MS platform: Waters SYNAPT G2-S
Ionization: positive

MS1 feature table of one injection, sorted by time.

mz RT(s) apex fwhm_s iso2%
864.672 714 6.2e2 29 -
692.488 714 5.3e2 12 -
705.467 714 4.8e2 6 -
561.360 714 4.6e2 30 -
696.576 714 4.2e2 38 -
381.109 714 3.8e2 13 -
258.279 716 8.4e2 16 -
787.583 716 5.8e2 6 -
733.513 716 5.6e2 12 -
827.627 716 5.2e2 26 -
937.822 716 4.3e2 29 -
902.725 716 4.0e2 34 -
863.658 717 5.5e2 10 -
756.628 717 3.8e2 15 -
627.429 717 3.8e2 24 -
862.659 718 9.6e2 8 65
794.597 718 5.9e2 14 -
539.373 718 5.7e2 12 -
813.600 718 5.5e2 34 -
742.618 718 5.1e2 24 -
789.586 718 4.6e2 15 -
383.315 718 4.0e2 23 -
745.545 719 5.6e2 13 -
788.642 719 4.9e2 11 -
686.555 719 4.8e2 14 -
605.386 719 4.3e2 7 -
442.299 719 4.0e2 34 -
766.689 719 3.8e2 47 -
747.566 720 5.2e2 14 -
746.590 720 4.9e2 10 -
539.354 720 4.8e2 12 -
820.641 720 4.6e2 16 -
818.619 720 4.4e2 13 -
748.592 720 4.2e2 18 -
958.704 720 3.8e2 8 -
533.311 721 1.0e3 63 -
550.343 721 8.5e2 22 -
761.592 721 6.9e2 13 -
941.784 721 3.7e2 8 -
638.394 722 3.7e2 32 -
